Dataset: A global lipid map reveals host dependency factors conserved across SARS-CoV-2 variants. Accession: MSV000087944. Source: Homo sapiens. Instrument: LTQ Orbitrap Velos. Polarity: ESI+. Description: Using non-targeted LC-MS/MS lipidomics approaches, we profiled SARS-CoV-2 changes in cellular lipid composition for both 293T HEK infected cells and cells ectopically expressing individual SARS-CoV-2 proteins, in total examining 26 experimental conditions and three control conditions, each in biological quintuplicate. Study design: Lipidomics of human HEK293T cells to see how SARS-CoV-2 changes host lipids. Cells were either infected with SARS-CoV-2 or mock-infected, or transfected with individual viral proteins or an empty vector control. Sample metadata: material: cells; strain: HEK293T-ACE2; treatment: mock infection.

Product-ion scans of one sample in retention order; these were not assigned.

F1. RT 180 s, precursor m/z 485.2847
254.111 (100), 468.183 (34), 467.212 (16), 476.767 (9), 302.228 (9), 348.655 (7), 349.376 (7), 427.115 (7), 428.081 (5), 425.298 (5), 289.259 (5), 381.150 (4), 397.248 (4), 379.384 (4), 362.431 (4), 385.217 (4), 386.334 (4), 291.302 (4)

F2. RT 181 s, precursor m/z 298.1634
280.189 (100), 281.202 (86), 236.144 (26), 252.243 (25), 263.238 (25), 279.145 (22), 216.017 (15), 192.147 (15), 262.288 (10), 256.121 (8), 239.227 (8), 228.189 (8), 238.116 (7), 210.148 (7), 253.294 (7), 245.301 (6), 184.058 (5), 270.210 (5)

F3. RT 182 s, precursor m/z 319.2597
273.222 (100), 301.217 (67), 255.211 (39), 225.093 (30), 297.232 (29), 301.170 (29), 109.101 (28), 213.198 (28), 137.891 (27), 317.056 (25), 165.100 (23), 190.969 (23), 299.044 (23)

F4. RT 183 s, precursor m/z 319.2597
301.123 (100), 273.138 (58), 88.074 (40), 255.220 (17), 302.076 (12), 213.177 (12), 225.107 (10), 291.205 (9), 232.139 (9), 283.210 (8), 151.171 (7), 259.098 (7), 245.292 (6), 287.061 (6), 215.100 (6), 235.240 (5), 258.303 (5), 219.961 (5)

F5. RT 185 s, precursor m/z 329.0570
311.206 (100), 293.195 (30), 277.217 (10), 201.096 (10), 127.058 (7), 223.116 (7), 155.089 (5), 119.994 (5), 147.085 (5), 99.027 (5), 141.074 (3), 135.117 (3), 121.102 (3), 241.128 (3), 237.131 (2), 95.086 (2), 165.128 (2), 259.208 (2)

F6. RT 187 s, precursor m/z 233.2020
151.076 (100), 152.046 (14), 69.026 (10)

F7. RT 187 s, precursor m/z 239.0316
239.032 (100), 100.076 (7), 133.086 (4), 132.048 (3), 134.044 (3), 182.009 (3), 126.089 (1), 124.080 (1)

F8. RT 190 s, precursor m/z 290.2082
272.133 (100), 273.296 (35), 259.079 (27), 185.142 (25), 254.242 (25), 217.098 (18), 258.168 (17), 228.175 (12), 179.105 (12), 245.264 (12), 246.126 (11), 165.104 (10), 184.069 (10), 208.191 (10), 191.147 (9), 174.172 (9), 236.010 (8), 220.252 (8)

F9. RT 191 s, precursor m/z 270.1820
200.104 (100), 167.994 (66), 270.182 (21), 156.077 (13), 188.104 (9), 171.077 (4), 103.039 (4), 168.077 (2), 225.092 (2), 200.127 (2), 238.156 (2), 252.015 (1), 168.015 (1), 200.072 (1), 188.038 (1), 167.967 (1), 184.080 (1)

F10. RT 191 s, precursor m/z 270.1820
200.055 (100), 167.966 (92), 188.075 (81), 252.071 (20), 238.174 (3), 253.145 (3), 156.063 (2)

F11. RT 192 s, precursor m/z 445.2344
428.306 (100), 387.255 (41), 427.365 (29), 426.455 (14), 339.243 (13), 306.337 (12), 333.107 (10), 382.174 (9), 358.358 (9), 295.114 (8), 309.094 (8), 325.226 (7), 409.135 (7), 293.850 (6), 340.221 (6), 251.178 (6), 363.305 (5), 338.247 (5)

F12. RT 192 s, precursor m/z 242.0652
154.013 (100), 242.064 (12), 152.017 (11), 153.020 (7), 167.995 (3), 100.112 (2), 224.202 (2), 224.165 (2), 180.028 (2), 176.903 (2), 103.093 (1), 92.961 (1), 161.023 (1)

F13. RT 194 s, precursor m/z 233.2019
107.026 (100), 108.043 (64), 171.122 (46), 116.030 (36), 173.132 (22), 215.150 (13), 89.099 (10), 174.927 (8), 151.106 (8), 175.966 (6), 191.052 (5), 204.995 (3), 159.105 (3), 155.204 (3), 106.040 (2), 111.068 (2), 121.147 (1), 112.103 (1)

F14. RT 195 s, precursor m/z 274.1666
256.194 (100), 257.162 (31), 172.180 (17), 215.856 (15), 200.135 (11), 228.223 (11), 192.055 (10), 146.981 (9), 175.190 (8), 133.111 (8), 196.181 (7), 229.046 (6), 146.011 (6), 173.155 (6), 160.830 (6), 168.940 (6), 174.133 (5), 179.986 (5)

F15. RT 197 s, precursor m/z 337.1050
238.101 (100), 320.069 (89), 319.162 (72), 267.233 (31), 212.115 (27), 273.189 (18), 318.191 (15), 291.208 (14), 301.277 (13), 167.944 (11), 231.091 (8), 279.196 (6), 236.740 (5), 290.264 (4), 308.936 (4), 305.131 (4), 277.232 (3), 320.966 (3)

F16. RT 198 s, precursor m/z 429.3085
411.270 (100), 353.208 (88), 412.280 (54), 323.298 (44), 305.223 (28), 371.234 (26), 265.154 (21), 369.245 (15), 410.356 (13), 393.141 (13), 293.046 (11), 322.387 (8), 341.212 (5), 372.015 (5), 385.337 (5), 401.309 (4), 347.262 (4), 359.082 (4)

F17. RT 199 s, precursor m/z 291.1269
217.039 (100), 235.048 (82), 259.079 (37), 185.037 (25), 273.144 (24), 245.206 (2), 241.176 (2), 189.123 (2), 203.030 (1)

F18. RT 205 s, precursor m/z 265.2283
192.139 (100), 176.150 (58), 220.156 (39), 177.139 (21), 183.129 (9), 100.067 (3), 206.181 (2), 131.080 (2), 178.161 (2), 247.167 (2)

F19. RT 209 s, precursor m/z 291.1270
259.068 (100), 216.977 (62), 273.093 (16), 184.992 (12), 235.041 (4), 157.140 (2), 175.114 (1), 245.305 (1)

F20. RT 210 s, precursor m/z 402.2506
384.185 (100), 370.178 (66), 385.210 (32), 366.325 (31), 318.212 (29), 344.256 (28), 266.222 (23), 296.300 (20), 265.233 (20), 304.310 (20), 302.379 (17), 320.133 (13), 338.226 (11), 365.316 (10), 371.356 (9), 278.242 (8), 357.108 (8), 109.121 (8)

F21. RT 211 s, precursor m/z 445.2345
387.339 (100), 426.288 (88), 427.310 (82), 436.800 (71), 428.176 (65), 417.260 (62), 359.329 (52), 360.238 (47), 346.272 (34), 333.280 (33), 413.331 (32), 281.285 (30), 339.250 (29), 386.704 (28), 255.177 (28), 129.067 (27), 409.240 (27), 385.264 (26)

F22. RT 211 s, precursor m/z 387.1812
105.027 (100), 281.064 (28), 126.965 (13), 263.117 (11), 265.082 (7), 329.162 (6), 118.998 (6), 233.012 (5), 369.201 (4), 97.004 (3), 245.032 (3), 144.972 (3), 173.065 (2), 136.982 (2), 203.045 (2), 103.118 (1), 109.054 (1), 280.190 (1)

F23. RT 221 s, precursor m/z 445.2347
387.181 (100), 427.310 (100), 339.123 (57), 360.308 (40), 428.318 (27), 333.155 (23), 426.417 (19), 436.234 (16), 346.196 (16), 436.928 (15), 400.347 (14), 279.303 (13), 382.279 (12), 385.028 (12), 389.203 (12), 129.013 (12), 409.477 (11), 281.237 (10)

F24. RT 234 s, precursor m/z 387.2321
281.106 (100), 369.245 (45), 105.051 (42), 329.228 (22), 370.257 (16), 229.103 (13), 220.107 (13), 259.237 (12), 368.021 (10), 331.124 (9), 145.036 (9), 343.157 (9), 341.302 (8), 253.091 (8), 335.332 (8), 351.270 (7), 299.200 (6), 140.121 (6)

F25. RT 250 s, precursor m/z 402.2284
384.279 (100), 385.296 (53), 365.449 (26), 342.149 (21), 344.181 (19), 383.384 (15), 291.097 (13), 275.184 (12), 300.225 (12), 312.266 (11), 367.313 (11), 100.117 (11), 366.270 (10), 343.347 (10), 341.375 (10), 303.273 (9), 247.179 (9), 288.108 (9)

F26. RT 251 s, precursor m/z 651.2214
633.491 (100), 592.849 (93), 337.090 (38), 625.546 (32), 615.129 (31), 627.402 (24), 333.676 (21), 554.054 (16), 591.054 (15), 560.955 (14), 575.177 (12), 530.295 (12), 339.223 (11), 562.876 (11), 475.120 (11), 355.304 (10), 637.091 (10), 593.547 (9)

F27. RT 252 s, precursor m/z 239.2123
157.144 (100), 221.176 (11), 133.123 (6), 88.090 (3), 197.141 (2), 177.178 (2), 195.185 (2), 222.132 (1)

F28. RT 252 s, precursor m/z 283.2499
116.071 (100), 194.010 (25), 266.257 (4), 248.246 (3), 201.086 (1), 114.091 (1), 95.085 (1), 97.101 (1), 100.076 (1), 149.133 (1)

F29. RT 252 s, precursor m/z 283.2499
116.054 (100), 266.196 (19), 265.208 (16), 248.191 (11), 193.943 (11), 247.182 (6), 251.249 (5), 223.123 (4), 201.060 (3), 255.208 (3), 241.218 (2), 129.129 (2), 227.063 (1), 89.114 (1), 185.137 (1), 133.101 (1)

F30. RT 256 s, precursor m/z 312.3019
294.195 (100), 295.222 (40), 266.237 (10), 225.285 (9), 270.214 (7), 284.299 (7), 277.219 (5), 267.195 (5), 252.143 (5), 206.156 (5), 268.176 (5), 155.995 (4), 251.163 (3), 125.090 (3), 143.030 (3), 228.178 (3), 136.080 (3), 249.200 (3)

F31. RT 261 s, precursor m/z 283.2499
266.193 (100), 265.134 (77), 248.240 (37), 251.222 (26), 241.268 (18), 133.070 (17), 247.246 (13), 195.143 (12), 223.138 (11), 175.037 (10), 96.119 (7), 194.028 (7), 166.150 (6), 177.165 (6), 111.152 (6), 150.099 (6), 197.172 (6), 178.063 (5)

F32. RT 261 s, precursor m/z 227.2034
227.203 (100), 183.013 (14), 101.116 (2), 100.112 (2), 182.010 (2), 183.139 (2), 167.990 (1), 102.119 (1)

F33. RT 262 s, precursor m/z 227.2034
100.128 (100), 101.120 (92), 183.049 (16), 209.241 (5), 141.071 (2), 183.949 (2), 165.199 (2), 144.181 (1), 199.175 (1), 167.068 (1)

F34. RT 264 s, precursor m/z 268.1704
250.283 (100), 186.124 (93), 251.230 (32), 236.060 (29), 130.128 (26), 226.165 (22), 183.922 (20), 233.156 (19), 208.064 (17), 212.232 (14), 198.176 (8), 166.150 (8), 169.120 (6), 194.170 (6), 142.158 (6), 232.231 (5), 158.184 (5), 125.118 (5)

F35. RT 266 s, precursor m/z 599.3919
298.154 (100), 385.267 (95), 467.350 (65), 216.059 (50), 416.232 (42), 499.360 (24), 302.226 (21), 184.078 (17), 166.106 (6), 581.456 (6), 538.405 (4), 411.351 (4), 159.003 (4), 345.300 (3), 202.108 (3), 311.183 (3), 431.099 (3), 493.700 (3)

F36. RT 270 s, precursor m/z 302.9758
285.125 (100), 257.181 (88), 72.072 (32), 267.235 (24), 247.258 (19), 256.214 (18), 284.068 (17), 221.129 (14), 261.230 (10), 193.142 (10), 179.113 (9), 260.137 (9), 198.054 (9), 123.138 (9), 233.033 (8), 229.159 (8), 245.248 (7), 224.163 (6)

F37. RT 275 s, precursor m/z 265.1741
206.051 (100), 247.272 (47), 183.141 (30), 207.048 (12), 133.113 (8), 149.151 (6), 223.172 (6), 123.115 (6), 237.182 (6), 229.180 (5), 177.200 (5), 233.187 (4), 124.126 (4), 163.120 (4), 169.203 (3), 135.023 (3), 176.203 (3), 192.195 (3)

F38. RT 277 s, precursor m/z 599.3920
298.105 (100), 184.112 (71), 499.288 (37), 385.215 (30), 215.965 (20), 467.316 (18), 302.203 (11), 582.132 (8), 166.183 (8), 581.227 (5), 227.092 (5), 564.310 (3), 416.138 (3), 459.343 (3), 590.630 (2), 543.136 (2), 531.724 (2), 487.461 (2)

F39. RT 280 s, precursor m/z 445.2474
427.178 (100), 387.301 (47), 333.090 (46), 428.236 (43), 340.278 (42), 385.220 (28), 179.065 (22), 339.306 (22), 404.246 (22), 358.219 (22), 383.291 (19), 429.119 (18), 230.101 (18), 325.300 (18), 220.956 (17), 362.106 (16), 315.107 (15), 391.227 (15)

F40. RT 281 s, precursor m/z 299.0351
100.018 (100), 253.125 (22), 281.146 (20), 225.887 (16), 280.217 (7), 72.067 (6), 217.094 (5), 282.210 (3), 140.038 (2), 263.216 (2), 271.220 (2), 257.174 (2), 158.060 (2), 267.228 (1), 225.191 (1), 239.233 (1), 243.142 (1)

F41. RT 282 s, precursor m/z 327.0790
309.187 (100), 253.292 (36), 308.326 (32), 251.070 (31), 227.138 (26), 267.212 (25), 177.135 (23), 133.120 (20), 291.226 (16), 281.319 (14), 235.212 (12), 239.102 (11), 269.194 (11), 116.137 (11), 283.258 (10), 299.218 (10), 105.142 (10), 285.275 (9)

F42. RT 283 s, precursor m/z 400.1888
300.103 (100), 291.067 (96), 382.397 (77), 364.216 (59), 381.770 (45), 301.169 (44), 299.223 (43), 294.216 (33), 383.227 (30), 355.211 (26), 359.270 (22), 168.005 (21), 318.214 (19), 226.171 (19), 199.142 (18), 340.071 (18), 200.049 (15), 356.315 (15)

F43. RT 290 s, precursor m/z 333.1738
259.044 (100), 277.050 (50), 315.070 (19), 184.972 (18), 202.996 (2), 241.011 (2), 175.005 (1)

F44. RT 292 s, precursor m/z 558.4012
541.280 (100), 546.931 (18), 429.176 (18), 540.350 (15), 199.161 (14), 245.140 (13), 437.216 (9), 235.124 (8), 227.199 (7), 500.398 (7), 133.062 (7), 547.774 (6), 523.390 (5), 279.107 (5), 549.318 (5), 433.301 (5), 201.011 (5), 220.993 (4)

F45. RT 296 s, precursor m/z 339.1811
211.101 (100), 229.122 (93), 321.166 (83), 295.206 (49), 129.010 (35), 111.014 (33), 221.052 (19), 239.074 (14), 147.023 (11), 311.204 (9), 195.105 (7), 303.290 (6), 257.144 (6), 193.110 (6), 293.261 (5), 322.205 (5), 307.318 (4), 279.123 (4)

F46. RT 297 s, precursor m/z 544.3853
533.043 (100), 227.265 (18), 483.416 (11), 457.232 (7), 527.361 (7), 535.683 (7), 526.514 (6), 439.333 (4), 534.406 (3), 487.210 (3), 458.256 (2), 451.324 (2), 482.736 (2), 501.274 (2), 465.799 (2), 452.402 (1), 509.255 (1), 459.257 (1)

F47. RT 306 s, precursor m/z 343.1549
325.163 (100), 260.990 (74), 163.081 (32), 201.048 (21), 315.126 (19), 240.190 (18), 297.273 (16), 269.168 (15), 311.023 (14), 282.772 (14), 277.222 (10), 244.064 (10), 287.117 (10), 185.122 (10), 239.121 (10), 324.266 (9), 279.251 (8), 211.023 (8)

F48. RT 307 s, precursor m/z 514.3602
497.291 (100), 385.228 (37), 245.174 (20), 235.059 (19), 201.142 (15), 279.135 (6), 495.514 (4), 323.175 (4), 191.078 (3), 157.158 (3), 147.041 (3), 133.100 (3), 265.154 (3), 221.113 (2), 377.247 (2), 421.696 (2), 177.125 (2), 297.178 (2)

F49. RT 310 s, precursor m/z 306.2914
250.181 (100), 125.040 (72), 288.117 (72), 207.142 (36), 289.153 (35), 287.317 (28), 278.098 (23), 274.142 (22), 180.126 (21), 275.175 (17), 219.156 (15), 260.184 (14), 167.941 (11), 224.011 (11), 264.130 (11), 175.037 (10), 223.122 (9), 231.226 (9)

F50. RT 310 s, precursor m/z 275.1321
173.038 (100), 215.077 (60), 242.882 (32), 200.897 (26), 257.190 (4), 168.071 (1), 247.221 (1), 241.234 (1)

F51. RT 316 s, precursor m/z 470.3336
453.281 (100), 341.179 (38), 201.149 (15), 235.098 (12), 245.145 (10), 103.024 (10), 279.104 (5), 177.136 (3), 451.857 (3), 191.038 (2), 323.079 (2), 265.166 (2), 133.030 (2), 289.117 (2), 147.070 (2), 157.095 (1), 365.347 (1), 421.211 (1)

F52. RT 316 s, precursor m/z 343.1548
261.071 (100), 284.870 (56), 297.128 (53), 157.868 (50), 204.234 (50), 117.909 (45), 236.144 (43)

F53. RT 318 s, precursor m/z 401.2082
383.251 (100), 343.199 (32), 365.360 (29), 341.240 (27), 217.146 (15), 283.982 (15), 369.095 (11), 313.152 (11), 233.122 (10), 299.211 (9), 275.285 (9), 265.949 (9), 301.244 (9), 255.155 (9), 137.083 (8), 315.276 (8), 355.127 (7), 357.249 (7)

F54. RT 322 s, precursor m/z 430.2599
412.303 (100), 413.391 (64), 330.358 (35), 394.055 (29), 324.379 (28), 348.161 (21), 421.221 (21), 331.180 (20), 365.289 (18), 321.031 (17), 421.888 (14), 327.305 (12), 389.020 (12), 370.160 (10), 297.301 (10), 309.108 (9), 384.281 (9), 329.339 (8)

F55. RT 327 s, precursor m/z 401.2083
383.336 (100), 233.112 (68), 209.973 (40), 284.007 (38), 104.987 (37), 294.989 (37), 98.945 (35)

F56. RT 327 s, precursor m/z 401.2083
383.261 (100), 365.354 (38), 343.317 (16), 373.327 (14), 200.052 (13), 301.077 (12), 355.246 (11), 345.256 (11), 339.395 (10), 313.169 (9), 297.363 (8), 269.142 (8), 341.279 (7), 284.043 (7), 295.160 (7), 257.202 (6), 322.690 (6), 174.982 (5)

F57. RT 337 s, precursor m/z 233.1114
215.216 (100), 173.008 (90), 218.048 (28), 151.059 (21), 205.167 (17), 200.933 (14), 137.168 (14), 107.046 (12), 191.030 (11), 165.198 (10), 187.163 (10), 149.104 (9), 131.081 (7), 189.986 (6), 173.952 (6), 216.095 (6), 200.023 (6), 121.143 (6)

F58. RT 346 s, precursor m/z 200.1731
200.173 (100), 95.086 (1)

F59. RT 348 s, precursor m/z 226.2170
144.137 (100), 208.234 (25), 100.126 (5), 184.005 (4), 191.207 (4), 166.217 (3), 184.979 (3), 180.997 (3), 182.202 (3), 162.145 (2), 183.091 (2), 221.122 (1), 142.076 (1), 138.145 (1)

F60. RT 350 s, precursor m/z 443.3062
323.199 (100), 117.038 (66), 324.283 (22), 385.210 (16), 384.329 (12), 425.241 (12), 387.128 (8), 424.047 (8), 402.313 (7), 382.945 (7), 426.241 (6), 355.210 (5), 344.991 (5), 299.158 (4), 343.211 (3), 145.086 (3), 408.284 (3), 398.148 (3)

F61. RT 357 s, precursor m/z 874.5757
857.587 (100), 227.143 (50), 856.981 (18), 631.342 (4), 855.916 (3), 359.198 (2), 858.217 (2), 487.310 (2), 813.630 (2), 769.551 (2), 481.370 (2), 575.451 (2), 531.253 (1), 393.274 (1), 569.348 (1), 349.143 (1), 271.173 (1), 839.578 (1)

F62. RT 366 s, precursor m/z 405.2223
327.128 (100), 387.226 (31), 396.398 (19), 347.124 (17), 299.161 (10), 388.316 (8), 275.186 (6), 328.163 (5), 306.041 (5), 238.186 (4), 277.205 (3), 271.247 (3), 346.065 (3), 228.223 (3), 304.868 (3), 364.222 (3), 259.134 (3), 345.124 (3)

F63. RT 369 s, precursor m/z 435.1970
104.992 (100), 303.097 (97), 417.225 (18), 301.113 (13), 329.099 (9), 357.103 (7), 331.134 (5), 407.242 (5), 416.309 (4), 225.125 (3), 199.080 (2), 389.122 (2), 339.208 (1), 399.435 (1), 209.116 (1), 377.236 (1), 337.148 (1), 335.331 (1)

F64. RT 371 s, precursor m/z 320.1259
320.126 (100), 275.069 (17), 296.866 (10), 209.218 (7), 226.962 (6), 274.225 (6), 302.304 (6), 174.822 (6), 256.268 (5), 154.970 (5), 247.988 (5)

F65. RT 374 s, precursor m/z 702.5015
685.503 (100), 227.169 (44), 684.596 (11), 359.187 (4), 459.376 (2), 641.435 (2), 271.264 (1), 597.533 (1), 309.076 (1), 403.153 (1)

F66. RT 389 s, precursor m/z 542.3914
525.301 (100), 385.163 (50), 229.174 (21), 273.159 (20), 235.066 (19), 279.026 (8), 191.114 (4), 147.129 (4), 132.992 (4), 177.060 (3), 523.667 (3), 185.062 (3), 323.059 (3), 341.185 (2), 367.228 (2), 507.459 (2), 297.242 (2), 102.993 (2)

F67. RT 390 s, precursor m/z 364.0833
346.356 (100), 259.993 (87), 345.340 (70), 322.359 (66), 282.326 (47), 286.100 (45), 280.173 (36), 347.262 (34), 290.278 (30), 234.081 (28), 196.055 (22), 243.014 (20), 105.054 (19), 291.240 (19), 99.124 (18), 165.048 (17), 208.782 (16), 336.123 (16)

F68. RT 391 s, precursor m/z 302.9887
224.166 (100), 223.146 (41), 257.300 (24), 225.202 (19), 285.173 (17), 193.184 (6), 247.286 (4), 267.251 (3), 243.278 (3), 109.143 (3), 275.340 (2), 201.186 (2), 179.229 (2), 133.160 (2), 135.099 (1), 273.287 (1), 215.179 (1), 286.279 (1)

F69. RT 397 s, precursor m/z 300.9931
223.113 (100), 300.993 (60), 145.065 (4), 105.070 (2), 101.042 (1)

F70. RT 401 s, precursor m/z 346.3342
272.236 (100), 254.251 (60), 135.035 (23), 121.113 (19), 328.187 (16), 271.281 (16), 149.016 (13), 81.090 (10), 97.123 (10), 172.148 (9), 158.144 (8), 83.079 (8), 253.261 (7), 98.125 (7), 109.076 (7), 95.130 (6), 136.058 (6), 99.101 (6)

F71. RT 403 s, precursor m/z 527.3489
510.359 (100), 386.325 (36), 509.574 (29), 255.207 (21), 228.224 (11), 227.220 (11), 518.258 (11), 518.871 (6), 327.265 (5), 328.239 (4), 385.345 (4), 508.659 (3), 256.225 (3), 511.043 (2), 469.200 (2), 422.294 (2), 361.272 (2), 473.178 (2)

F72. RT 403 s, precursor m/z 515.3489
426.238 (100), 506.329 (62), 497.447 (42), 506.958 (32), 444.310 (31), 414.951 (28), 496.732 (18), 346.343 (9), 498.474 (9), 297.104 (7), 415.796 (7), 479.176 (5), 457.372 (5), 480.311 (5), 348.150 (4), 488.329 (4), 455.208 (4), 365.327 (4)

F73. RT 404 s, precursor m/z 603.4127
586.305 (100), 503.123 (91), 585.472 (55), 594.344 (23), 504.052 (16), 554.219 (12), 484.208 (11), 571.294 (10), 532.212 (9), 494.706 (8), 512.261 (7), 545.305 (7), 392.076 (5), 257.279 (5), 256.287 (5), 255.303 (5), 258.146 (4), 546.668 (4)

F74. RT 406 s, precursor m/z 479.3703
461.298 (100), 462.332 (81), 443.140 (43), 421.324 (29), 228.112 (27), 312.162 (19), 227.221 (17), 373.234 (16), 311.065 (11), 423.416 (11), 422.351 (10), 391.377 (10), 419.088 (10), 116.032 (10), 187.087 (10), 336.274 (9), 211.228 (9), 296.357 (9)
